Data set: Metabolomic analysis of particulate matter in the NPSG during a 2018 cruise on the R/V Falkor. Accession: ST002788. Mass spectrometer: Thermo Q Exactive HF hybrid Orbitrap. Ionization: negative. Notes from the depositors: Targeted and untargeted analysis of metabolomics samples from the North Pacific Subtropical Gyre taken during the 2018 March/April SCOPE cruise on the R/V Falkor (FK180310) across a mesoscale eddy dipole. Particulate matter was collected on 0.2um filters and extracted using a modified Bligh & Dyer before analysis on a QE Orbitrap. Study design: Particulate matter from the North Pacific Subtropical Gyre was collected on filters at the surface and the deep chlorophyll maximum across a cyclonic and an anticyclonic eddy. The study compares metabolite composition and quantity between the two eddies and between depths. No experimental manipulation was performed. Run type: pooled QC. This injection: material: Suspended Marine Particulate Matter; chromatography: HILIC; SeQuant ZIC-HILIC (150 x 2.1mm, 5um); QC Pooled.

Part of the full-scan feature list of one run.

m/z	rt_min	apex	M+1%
60.983	19.86	1.1e6	-
92.024	19.86	1.0e6	-
95.024	19.86	6.6e5	-
156.012	19.89	1.5e6	-
107.024	19.90	7.4e5	-
109.040	20.04	2.5e6	-
60.967	20.10	8.2e5	-
61.017	20.10	7.7e5	-
60.983	20.17	9.3e5	-
132.983	20.24	1.0e6	-
61.017	20.33	6.7e5	-
60.983	20.35	1.1e6	-
156.942	20.46	1.0e6	-
180.957	20.49	4.1e6	-
140.965	20.50	2.6e6	-
222.915	20.53	8.8e5	-
60.967	20.56	8.3e5	-
246.930	20.62	3.8e6	13
312.902	20.62	2.0e6	-
262.908	20.64	7.0e5	-
328.879	20.64	6.3e5	-
61.001	20.65	1.2e6	-
352.894	20.68	1.9e6	-
60.870	20.73	7.5e5	-
61.017	20.73	6.8e5	-
524.831	20.74	9.5e5	-
60.967	20.74	8.5e5	-
286.923	20.76	1.4e6	-
60.983	20.76	1.1e6	-
458.859	20.76	6.3e5	-
357.386	20.77	7.3e5	-
283.906	20.79	1.5e6	-
105.045	20.79	7.2e5	-
106.040	20.80	8.2e6	6
107.035	20.80	2.9e6	5
91.029	20.80	1.6e6	-
132.056	20.80	1.5e6	-
145.051	20.80	1.0e6	-
136.051	20.80	9.8e5	-
122.035	20.80	8.7e5	-
134.035	20.80	8.3e5	-
378.874	20.80	8.2e5	-
121.051	20.80	8.0e5	-
120.056	20.80	7.8e5	-
118.040	20.80	7.7e5	-
163.062	20.80	7.6e5	-
131.035	20.80	7.1e5	-
390.372	20.80	6.8e5	-
109.040	20.82	3.2e6	-
148.051	20.82	1.1e6	-
92.024	20.82	9.7e5	-
65.013	20.82	8.7e5	-
250.921	20.83	1.6e6	-
418.866	20.86	1.8e6	-
61.115	20.86	7.2e5	-
61.995	20.88	8.8e6	-
336.889	20.88	2.8e6	-
495.836	20.88	2.4e6	-
389.871	20.89	3.0e6	-
303.903	20.89	2.8e6	-
83.024	20.91	4.5e6	-
68.013	20.91	2.1e6	-
65.013	20.91	1.3e6	-
82.029	20.91	1.3e6	-
81.045	20.91	8.9e5	-
95.024	20.91	8.2e5	-
66.009	20.91	8.0e5	-
98.024	20.91	6.8e5	-
121.040	20.91	6.4e5	-
60.870	20.92	6.2e5	-
357.885	20.94	7.3e5	-
337.888	20.94	6.3e5	-
409.867	20.97	3.0e6	25
515.832	20.97	1.9e6	29
356.885	20.98	3.3e6	-
462.850	20.98	2.2e6	-
337.390	20.98	7.3e5	-
304.902	20.98	6.5e5	-
60.992	21.00	6.1e8	-
188.939	21.00	4.2e7	-
304.404	21.00	6.8e5	-
291.896	21.00	6.8e5	-
60.008	21.01	2.1e6	-
568.813	21.01	1.6e6	35
442.851	21.03	1.4e6	-
61.996	21.07	9.0e5	-
548.816	21.11	1.8e6	31
62.996	21.13	6.3e6	-
60.870	21.13	7.2e5	-
60.983	21.14	1.3e6	-
344.877	21.14	7.0e5	-
417.856	21.14	6.3e5	-
376.881	21.17	6.5e5	-
364.873	21.20	8.5e5	-
61.001	21.22	1.1e6	-
295.907	21.23	2.7e6	-
621.793	21.23	1.1e6	-
674.775	21.25	9.5e5	-
508.836	21.25	8.8e5	-
556.806	21.25	7.6e5	-
